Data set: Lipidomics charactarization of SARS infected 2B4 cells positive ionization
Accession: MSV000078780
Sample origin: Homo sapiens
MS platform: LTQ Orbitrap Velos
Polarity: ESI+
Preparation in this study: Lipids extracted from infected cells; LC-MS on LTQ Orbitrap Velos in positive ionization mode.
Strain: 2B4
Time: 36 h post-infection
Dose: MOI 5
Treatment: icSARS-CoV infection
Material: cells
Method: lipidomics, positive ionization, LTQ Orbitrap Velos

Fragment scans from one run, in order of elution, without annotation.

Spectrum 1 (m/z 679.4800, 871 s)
<masses>618.4897 619.4973 661.5554 662.4678 663.1033</masses>
<heights>3 19 24 100 5</heights>

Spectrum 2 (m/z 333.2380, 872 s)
<masses>106.0712 122.0244 220.9892 233.1349 247.0817 249.0266 263.1438 270.2397 275.1848 277.1092 287.1992 291.1212 297.2133 303.2192 305.1663 314.2754 315.1965 316.1757</masses>
<heights>9 5 9 43 11 14 73 11 7 42 12 6 7 20 11 45 100 9</heights>

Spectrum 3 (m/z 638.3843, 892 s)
<masses>578.4417 602.4769 603.3467 619.6545 620.4797 621.4432</masses>
<heights>5 5 4 5 100 60</heights>

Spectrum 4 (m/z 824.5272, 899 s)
<masses>191.0242 235.0340 247.1435 255.1134 279.0651 291.1806 299.1306 317.1990 323.1168 335.2056 367.1347 681.3591 763.5234 764.5312 765.1478 806.6748 807.5480 808.3276</masses>
<heights>3 18 5 3 8 20 3 3 5 11 4 4 13 66 3 11 100 4</heights>

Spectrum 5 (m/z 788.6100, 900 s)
<masses>184.0074 184.9236 393.1954 419.1829 603.5480 619.3222 659.3547 677.3567 753.3978 771.5079</masses>
<heights>54 4 3 8 43 4 3 28 100 2</heights>

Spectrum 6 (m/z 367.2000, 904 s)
<masses>233.1496 261.1446 269.1262 297.1210 303.2276 315.1315 331.2221 339.2041 367.1984</masses>
<heights>3 24 7 87 5 7 61 6 100</heights>

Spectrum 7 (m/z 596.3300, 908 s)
<masses>184.0134 184.7978 579.2413</masses>
<heights>100 2 3</heights>

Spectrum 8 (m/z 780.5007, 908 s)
<masses>191.0122 235.0504 247.1642 279.0909 291.1708 323.1223 335.2146 637.3508 639.5793 719.5952 720.5109 745.4355 762.6490 763.5226</masses>
<heights>2 10 3 4 12 3 6 3 2 5 59 5 5 100</heights>

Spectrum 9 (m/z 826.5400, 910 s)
<masses>191.0242 235.0379 236.0482 247.1288 248.1514 279.0630 280.0796 291.1598 292.1582 323.1155 335.1928 336.2087 627.5430 682.3887 766.5521 808.5402 809.5421 826.5382</masses>
<heights>6 25 12 5 6 10 6 23 20 5 11 11 23 7 7 100 61 8</heights>

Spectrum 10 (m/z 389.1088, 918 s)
<masses>287.1733 297.0713 315.1398 317.2026 329.1749 332.1265 333.1101 342.2638 343.2486 347.1727 351.2352 352.1513 353.1649 354.2118 361.1917 370.2737 371.2176 372.2273</masses>
<heights>8 36 9 8 9 13 45 7 14 6 22 13 46 7 17 17 100 15</heights>

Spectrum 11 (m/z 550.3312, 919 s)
<masses>265.1633 409.3008 506.3063 507.2843 532.5717 533.3918 541.5471</masses>
<heights>14 4 8 49 29 90 100</heights>

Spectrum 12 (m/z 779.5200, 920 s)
<masses>191.0288 235.0685 247.2394 279.1039 291.1940 317.2958 323.0891 335.2849 392.3689 393.3234 637.3448 716.5649 719.5141 761.7446 762.5306 763.5056</masses>
<heights>3 11 3 4 16 2 3 7 4 3 4 3 100 5 64 27</heights>

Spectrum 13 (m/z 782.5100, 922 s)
<masses>183.9902 190.9983 235.0420 236.0400 247.1466 279.0787 280.0905 291.1767 292.1760 293.1699 323.1060 335.2119 336.1913 599.5211 638.3442 723.5179 764.4949 765.5007</masses>
<heights>8 7 32 15 9 14 9 32 30 9 7 16 17 11 9 58 100 93</heights>

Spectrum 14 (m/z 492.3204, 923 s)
<masses>363.2292 419.2340 421.3047 422.3105 436.2373 455.4348 456.3410 457.2411 474.3494 475.2954 476.0901</masses>
<heights>3 4 11 4 9 3 4 2 14 100 3</heights>

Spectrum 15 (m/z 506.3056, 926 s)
<masses>265.1549 325.0676 407.1861 408.2473 469.3463 470.3188 471.3015 487.3856 488.4046 489.3389</masses>
<heights>8 3 9 3 3 2 2 3 15 100</heights>

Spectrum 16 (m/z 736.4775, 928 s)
<masses>175.0253 191.0181 235.0582 247.1472 255.0994 279.0809 291.1883 299.1469 305.1779 317.1928 323.0938 335.1966 367.1418 593.3107 675.4666 676.4643 719.4520 720.1010</masses>
<heights>2 3 18 5 3 8 26 3 2 3 4 13 3 8 2 18 100 4</heights>

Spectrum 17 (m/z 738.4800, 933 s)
<masses>235.0402 236.0540 237.0687 247.1387 279.0629 280.1042 291.1840 292.1929 293.1910 335.2222 336.2206 337.2004 378.2403 595.3171 678.4994 703.4432 720.5541 721.4962</masses>
<heights>12 7 4 3 5 4 14 14 8 6 8 5 6 7 4 5 9 100</heights>

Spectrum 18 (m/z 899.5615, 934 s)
<masses>296.1742 340.2188 384.2360 440.3482 484.3616 515.3875 528.4031 572.4251 616.4474 660.5006 704.5267 720.5333 748.5623 751.4893 764.5705 765.5141 792.5771 808.5760</masses>
<heights>22 17 17 18 26 17 48 42 32 47 20 17 100 21 21 21 25 66</heights>

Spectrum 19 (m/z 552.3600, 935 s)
<masses>341.2980 367.3036 493.3462 495.3214 496.2877 506.3665 509.2556 516.5545 517.4597 534.3022 535.3133 536.0320 543.4196</masses>
<heights>8 10 29 6 51 5 13 6 14 100 35 8 7</heights>

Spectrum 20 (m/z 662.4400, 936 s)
<masses>205.0773 235.1225 247.1844 249.1073 265.1297 291.2248 317.2453 335.2612 421.2650 491.3253 529.4312 550.3700 551.3710 573.4700 617.4604 618.4637 644.4979 645.4689</masses>
<heights>8 3 4 3 3 21 3 15 4 19 3 14 46 4 100 12 7 22</heights>

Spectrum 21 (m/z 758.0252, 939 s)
<masses>184.0139 184.8451 281.0773 340.0070 502.9174 603.6168 616.6808 617.6683 659.5415 663.0715 697.6252 698.5800 721.7192 722.6179 723.4799 739.4950 740.7836 741.5201</masses>
<heights>99 5 3 100 6 4 4 4 5 3 3 9 3 5 4 15 25 4</heights>

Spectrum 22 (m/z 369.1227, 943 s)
<masses>119.0124 167.0754 295.1886 297.0743 298.1004 299.1020 311.1971 312.1464 313.1459 327.1664 331.2442 332.2369 333.3127 339.2829 341.2568 350.3420 351.1856 369.1210</masses>
<heights>4 2 2 6 17 47 1 2 31 5 5 2 3 1 6 2 16 100</heights>

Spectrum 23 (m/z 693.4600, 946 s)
<masses>191.0185 235.0597 236.0561 247.1459 248.1162 279.0693 280.0875 291.1795 292.1717 323.0651 324.1873 335.2123 336.2021 549.2725 550.2760 675.5688 676.4395 677.1121</masses>
<heights>5 17 7 4 3 8 4 16 18 4 2 9 11 5 11 10 100 3</heights>

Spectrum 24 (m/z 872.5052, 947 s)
<masses>194.9697 235.0323 239.0343 247.1502 255.1471 283.0236 291.1662 299.1834 317.3005 327.0456 335.2110 371.1254 415.1959 503.2001 546.2835 687.7039 729.3659 855.4571</masses>
<heights>10 7 11 17 7 59 62 9 9 20 34 7 7 7 8 8 17 100</heights>

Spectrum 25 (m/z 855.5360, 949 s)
<masses>296.1546 340.2108 384.2436 428.2863 440.3231 471.3115 484.3476 515.3406 528.3848 572.4420 616.4662 660.4932 704.5346 707.4497 720.5297 721.4747 748.5754 764.5452</masses>
<heights>24 23 18 17 23 22 35 17 49 37 38 17 100 21 24 21 23 57</heights>

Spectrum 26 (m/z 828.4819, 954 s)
<masses>107.0251 121.0641 133.0853 135.0800 147.0796 149.0950 151.0147 151.0518 163.1104 165.0901 177.1266 195.0406 247.2042 291.2299</masses>
<heights>4 14 4 3 10 5 100 2 2 6 2 3 31 14</heights>

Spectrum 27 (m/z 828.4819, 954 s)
<masses>194.9776 235.0807 239.0778 247.1414 279.1847 283.0262 291.1741 299.1296 317.1857 327.0415 335.1991 371.0955 415.1580 629.6232 643.5377 685.4128 811.4658 812.5251</masses>
<heights>11 8 12 17 7 58 66 8 10 22 34 10 9 9 6 20 100 9</heights>

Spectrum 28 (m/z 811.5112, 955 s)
<masses>296.1486 310.1929 340.1865 384.2263 428.2640 440.3206 471.3152 484.3436 515.3049 528.4003 572.4217 616.4599 660.4767 676.4866 677.4090 704.5029 720.5032 794.5234</masses>
<heights>38 18 28 19 18 30 25 58 25 42 46 19 100 21 27 24 57 19</heights>

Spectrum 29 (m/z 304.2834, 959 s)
<masses>91.0539 118.0858 122.0807 212.2363 221.1501 256.2624 286.2728 304.2799</masses>
<heights>12 4 19 17 1 47 4 100</heights>

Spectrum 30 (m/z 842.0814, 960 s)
<masses>339.9749 447.2335 468.0213 486.0640 656.6523 657.5554 731.3695 795.6129 824.9788 825.6957</masses>
<heights>30 2 100 4 7 3 5 2 43 4</heights>

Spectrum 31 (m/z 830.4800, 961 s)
<masses>196.9609 235.1529 241.0165 247.1580 283.0325 284.0524 285.0253 291.1815 292.1786 317.1976 327.0337 329.0736 335.2302 336.2278 686.3176 687.3428 812.5101 813.4862</masses>
<heights>9 10 11 20 35 16 52 76 26 10 11 14 40 15 15 16 94 100</heights>

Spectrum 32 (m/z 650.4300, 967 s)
<masses>191.0424 235.0579 236.0662 248.1660 279.0699 280.1120 291.1900 292.1941 293.2113 323.1554 335.2373 336.2199 337.2203 505.2602 506.2794 507.2654 632.4285 633.4186</masses>
<heights>8 31 17 7 12 9 31 40 8 6 15 24 6 11 31 13 100 74</heights>

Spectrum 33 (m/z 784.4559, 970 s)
<masses>184.0123 194.9909 235.1106 239.0081 247.1743 255.1211 279.1561 283.0641 291.2096 299.2507 317.2316 327.0907 335.2347 371.0714 415.2134 641.3135 724.5603 767.4415</masses>
<heights>6 13 9 13 17 8 7 66 69 8 8 21 40 11 8 25 6 100</heights>

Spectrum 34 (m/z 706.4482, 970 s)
<masses>117.0540 121.0643 133.0857 147.0793 147.9459 166.8024 173.1664 184.0724 185.0743 221.1158 245.9810 247.2032 291.2292 309.1520 360.1591 395.2406 498.0376 671.4128</masses>
<heights>12 3 4 3 2 2 2 100 3 17 2 7 5 2 2 8 2 3</heights>

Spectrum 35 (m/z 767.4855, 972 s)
<masses>296.1193 340.1758 384.2114 427.2768 440.2895 471.2859 472.2834 484.3434 515.3007 528.3655 572.4061 616.4366 632.4411 633.3749 660.4550 676.4408 704.4215 750.4807</masses>
<heights>45 33 23 19 47 36 18 38 23 47 21 100 18 24 19 50 19 24</heights>

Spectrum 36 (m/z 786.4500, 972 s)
<masses>184.0334 197.0700 241.0056 247.1434 283.0433 284.0817 285.0472 291.1862 292.1832 329.0831 335.2335 336.2609 373.1437 601.5537 642.2908 643.3276 768.4781 769.4526</masses>
<heights>60 9 10 17 18 10 47 65 14 18 40 10 9 8 8 31 36 100</heights>

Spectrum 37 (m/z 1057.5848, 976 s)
<masses>387.2444 388.2871 389.2731 528.2939 529.2648 530.2724 552.3545 1001.5799 1039.6342</masses>
<heights>53 5 11 100 8 33 2 2 3</heights>

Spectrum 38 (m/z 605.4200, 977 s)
<masses>147.0213 165.0386 191.0494 209.0561 235.0713 236.0824 247.1651 279.0847 280.1004 291.1986 292.1979 323.1528 335.2199 336.2384 461.2326 462.2334 587.4465 588.4181</masses>
<heights>3 4 5 6 22 6 5 10 3 24 12 3 16 9 30 19 56 100</heights>

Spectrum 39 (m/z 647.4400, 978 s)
<masses>147.0584 165.0643 191.0550 235.0611 247.1689 279.1342 291.2092 297.0937 317.2293 323.1750 335.1938 505.2447 587.4248 630.3945 631.4270</masses>
<heights>2 3 3 13 4 8 24 2 3 4 11 16 52 100 50</heights>

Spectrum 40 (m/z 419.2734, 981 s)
<masses>159.0559 363.1718 401.1928 419.2712</masses>
<heights>4 100 11 72</heights>

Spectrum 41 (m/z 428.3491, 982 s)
<masses>210.1463 243.0228 271.1376 285.1012 299.0054 309.2674 318.9173 341.0074 355.0387 372.1979 382.2224 392.2982 393.2464 397.2816 410.2396 411.2292 419.6936 420.3381</masses>
<heights>9 15 9 5 83 5 7 6 100 7 16 5 6 22 39 34 7 3</heights>

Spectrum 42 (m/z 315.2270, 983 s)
<masses>89.0502 117.0538 121.0199 133.0452 165.0342 177.0637 187.0710 193.0865 195.0128 209.0576 221.0780 227.0621 245.1132 253.0452 259.1054 269.1519 271.1130 297.1594</masses>
<heights>11 100 12 42 45 16 15 14 6 71 6 14 33 7 11 7 9 41</heights>

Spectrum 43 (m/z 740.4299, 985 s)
<masses>150.9408 194.9763 235.0602 238.9996 247.1824 255.1157 279.1175 283.0301 291.1903 299.1701 317.2016 327.0338 335.2170 371.1013 415.1226 597.2814 722.5450 723.4170</masses>
<heights>11 11 9 13 17 7 6 59 75 8 8 21 38 8 6 38 6 100</heights>

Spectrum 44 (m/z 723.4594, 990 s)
<masses>239.1309 296.1770 310.1973 340.2116 384.2564 427.3238 428.2990 440.3357 471.3840 484.3815 515.3959 528.4111 559.3716 572.4370 589.3819 632.4702 660.4593 706.5137</masses>
<heights>20 57 20 39 20 26 22 46 36 55 32 23 21 100 26 48 23 59</heights>

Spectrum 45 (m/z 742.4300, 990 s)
<masses>152.9535 196.9907 235.0703 241.0192 247.1489 279.1125 283.0632 284.0494 285.0479 291.1953 292.1780 317.2082 329.0727 335.2042 373.1072 599.2782 724.5370 725.4362</masses>
<heights>17 10 8 10 16 7 10 7 46 64 10 9 17 34 8 37 17 100</heights>

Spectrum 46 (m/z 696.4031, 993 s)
<masses>150.9093 194.9850 283.0105 284.0318 291.1795 292.1718 305.3140 323.2704 327.0432 335.2169 336.2330 339.9301 553.1746 554.2321 591.1984 599.6120 679.6702 680.3834</masses>
<heights>18 7 25 15 21 28 10 52 10 10 15 14 11 34 6 12 23 100</heights>

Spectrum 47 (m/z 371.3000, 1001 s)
<masses>227.0520 228.0705 315.1170 353.3283 354.2190 355.0238</masses>
<heights>36 47 6 12 100 7</heights>

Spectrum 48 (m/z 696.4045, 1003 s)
<masses>150.9529 165.0274 194.9545 209.0573 235.0606 238.9883 247.1705 253.0602 255.0911 279.0994 283.0354 291.1724 317.2085 327.0481 335.2116 371.0897 553.2415 679.3791</masses>
<heights>32 6 9 9 8 11 15 6 7 6 58 71 8 21 37 10 54 100</heights>

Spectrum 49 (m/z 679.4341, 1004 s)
<masses>239.1159 296.1811 340.2293 384.2451 396.2744 427.3171 440.3275 471.3185 484.3762 515.3474 528.4047 545.3500 572.4427 588.4272 603.3922 616.4331 661.4592 662.4632</masses>
<heights>22 59 33 24 20 32 59 39 19 37 100 20 19 40 18 26 19 50</heights>

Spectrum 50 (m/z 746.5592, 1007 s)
<masses>177.0417 184.0217 459.2486 503.3078 547.3342 547.9644 605.5677 729.5408</masses>
<heights>2 11 2 3 100 3 26 19</heights>

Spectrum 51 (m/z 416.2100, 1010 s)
<masses>91.0539 119.0850 120.0883 145.0480 157.0853 270.2780 333.2392 388.2115</masses>
<heights>2 100 61 2 3 3 2 2</heights>

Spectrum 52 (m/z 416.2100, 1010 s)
<masses>91.0583 119.0305 120.0312 126.9490 127.9641 132.9716 133.9710 234.0464 248.0406 277.0573 278.0423 280.0612 295.0616 296.0659 342.1308 397.2367 398.2054 399.2441</masses>
<heights>3 100 62 9 3 6 4 3 4 5 7 4 18 28 3 4 10 12</heights>

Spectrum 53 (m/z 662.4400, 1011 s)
<masses>161.0473 205.0826 209.0803 235.1153 247.2004 249.1115 255.1476 279.1289 291.2273 293.1455 305.2622 317.2489 335.2432 337.1795 505.2846 519.3132 644.6309 645.4770</masses>
<heights>6 6 5 12 8 27 5 7 47 10 8 5 26 5 6 26 7 100</heights>

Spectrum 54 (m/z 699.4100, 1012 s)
<masses>152.9326 196.9766 209.1131 241.0187 247.1642 248.1611 285.0267 286.0456 291.1882 292.1862 329.0768 330.0883 335.1947 336.2272 555.1955 556.2416 681.4038 682.3916</masses>
<heights>22 7 5 8 5 6 29 14 26 29 11 6 13 21 14 35 9 100</heights>

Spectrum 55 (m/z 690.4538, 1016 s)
<masses>183.9861 305.2449 505.3566 549.4179 579.3865 587.4837 590.5699 599.4394 616.4889 617.3698 630.5634 634.4177 654.4194 655.4554 660.3604 672.3558 673.4795 681.0563</masses>
<heights>32 8 18 24 8 36 8 14 9 28 8 12 16 29 14 100 84 8</heights>

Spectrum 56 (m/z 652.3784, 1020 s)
<masses>150.9441 165.0416 194.9853 209.0343 235.0741 238.9729 247.1500 253.0824 259.0942 283.0253 291.1820 297.0926 317.1969 327.0516 335.2458 509.2094 634.5520 635.3587</masses>
<heights>40 10 9 14 6 10 11 8 10 49 56 6 6 21 38 100 8 87</heights>

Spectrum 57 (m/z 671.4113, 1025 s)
<masses>237.0698 259.1359 293.0835 323.1776 379.2305 395.2879 453.2327 559.3503 597.3702 615.3656 633.4302 635.4522 653.4108 654.1536</masses>
<heights>8 13 7 7 22 2 3 5 2 100 12 8 54 9</heights>

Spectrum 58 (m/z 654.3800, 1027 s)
<masses>150.9501 152.9606 165.0605 209.0683 247.1664 259.1344 283.0588 285.0642 291.2202 292.2087 329.0852 335.2497 336.2926 510.2495 511.2311 597.3787 636.3921 637.3964</masses>
<heights>16 37 12 17 12 16 18 44 57 18 18 42 14 32 100 12 41 94</heights>

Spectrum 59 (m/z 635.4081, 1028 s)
<masses>239.1154 252.1360 296.1678 310.2044 340.1986 383.2679 396.2932 427.3064 440.3550 441.3330 471.3151 484.3564 501.2974 528.3926 544.3950 559.3468 572.3886 618.4180</masses>
<heights>20 21 50 18 43 20 28 31 18 34 70 100 21 19 34 29 26 42</heights>

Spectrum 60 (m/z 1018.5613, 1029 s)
<masses>265.1775 327.2690 493.2853 549.3087 777.4180 778.0456 793.5859 833.5056 983.6018 1000.5909 1001.5836</masses>
<heights>5 2 41 40 100 4 4 61 2 6 21</heights>

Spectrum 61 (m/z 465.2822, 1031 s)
<masses>167.0980 193.0719 237.1300 255.1088 353.2037 363.1927 391.2823 395.2448 409.1865 419.2887 429.3922 437.2817 447.2662 448.2863</masses>
<heights>3 3 6 4 13 5 8 2 9 5 3 100 22 4</heights>

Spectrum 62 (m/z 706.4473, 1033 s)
<masses>184.0182 235.0433 261.2535 279.1590 291.2650 305.1948 323.0869 349.2245 543.3210 549.2764 599.3421 615.3588 633.3475 637.4222 655.3449 671.4281 688.6062 689.4658</masses>
<heights>15 7 2 4 2 9 2 5 2 5 4 4 9 12 10 21 11 100</heights>

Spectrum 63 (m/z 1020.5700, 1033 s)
<masses>265.1465 266.2406 493.3425 494.2198 495.3670 549.3017 550.3976 551.4417 777.5712 778.4523 779.4127 794.7065 795.7390 834.5310 835.5023 935.5591 1002.6670 1003.5293</masses>
<heights>6 6 14 26 21 15 30 20 10 40 100 4 4 28 92 5 5 36</heights>

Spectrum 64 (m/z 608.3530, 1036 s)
<masses>150.9642 165.0370 194.9846 209.0581 235.0919 238.9958 247.1618 253.0674 283.0337 291.1815 297.1334 327.0886 335.2264 465.1696 552.3549 590.5190 591.3501 599.6927</masses>
<heights>21 9 6 9 3 5 3 8 27 26 3 6 11 100 10 6 43 3</heights>

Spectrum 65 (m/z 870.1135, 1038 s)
<masses>339.9507 496.0685 514.0571 852.5946 853.2020</masses>
<heights>16 100 8 3 15</heights>

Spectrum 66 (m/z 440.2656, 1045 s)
<masses>161.0727 162.1595 199.0065 263.0519 264.0792 297.1052 305.1588 306.1190 310.9643 351.2719 365.1792 383.1374 384.1652 395.2747 397.2890 421.3869 422.4379 423.2245</masses>
<heights>4 3 4 6 6 4 3 4 10 3 3 3 8 3 8 5 24 100</heights>

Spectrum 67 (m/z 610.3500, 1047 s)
<masses>93.0694 109.0223 121.0642 133.0852 135.0795 147.0795 149.0955 151.0148 152.0181 153.0118 153.0462 163.1108 165.0901 197.0372 247.2043 248.2074 291.2302 292.2337</masses>
<heights>3 4 36 3 2 11 4 24 5 100 3 2 19 2 29 3 17 3</heights>

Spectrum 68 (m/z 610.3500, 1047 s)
<masses>150.9406 152.9618 165.0288 196.9755 209.0673 241.0154 247.1565 253.0807 285.0477 291.1863 329.0685 335.2052 355.0439 465.1967 466.2152 467.1712 592.3292 593.3475</masses>
<heights>4 22 9 4 8 5 4 7 28 27 6 13 6 4 12 100 7 50</heights>

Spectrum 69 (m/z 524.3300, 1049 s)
<masses>184.0569 185.0493 186.0340 505.3894 506.3828</masses>
<heights>100 9 2 26 12</heights>

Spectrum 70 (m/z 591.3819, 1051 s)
<masses>239.1351 252.1619 283.1675 296.2054 334.1675 383.2890 427.3116 440.3294 443.2674 457.2916 471.3013 484.4038 485.3774 500.3642 515.3478 528.3718 573.4136 574.4229</masses>
<heights>19 10 10 51 17 20 51 100 10 16 9 12 28 17 48 23 13 42</heights>

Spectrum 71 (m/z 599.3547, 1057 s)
<masses>221.0435 277.1056 305.1427 313.2368 323.1363 347.1859 395.2328 437.2414 543.2968 581.2478 582.3578 599.3613</masses>
<heights>15 2 3 5 5 5 10 35 100 11 7 8</heights>

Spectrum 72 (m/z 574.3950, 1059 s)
<masses>161.0642 165.0241 184.0316 205.0358 209.0625 235.0772 247.1761 249.0780 253.0689 291.1904 293.0983 305.2030 335.2070 379.1881 417.1765 431.2212 556.4392 557.3903</masses>
<heights>5 7 6 3 6 7 3 13 6 27 4 5 12 2 16 59 7 100</heights>

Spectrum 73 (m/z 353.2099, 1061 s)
<masses>191.0525 213.0233 227.1695 241.0460 261.2447 269.0991 279.0809 283.0958 291.1980 297.1143 307.2145 309.2929 311.1387 315.1840 317.2147 325.2576 335.2386 336.2448</masses>
<heights>4 4 9 11 3 15 3 13 3 100 4 4 4 17 5 10 71 33</heights>

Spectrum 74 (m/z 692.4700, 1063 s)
<masses>184.0041 235.0900 291.1540 335.2318 507.3815 545.2231 549.3701 563.2714 578.1818 601.4081 618.4393 619.3765 632.4141 636.4490 656.3306 657.4068 674.3736 675.4280</masses>
<heights>64 5 6 4 7 8 4 26 7 29 11 70 9 3 5 27 33 100</heights>
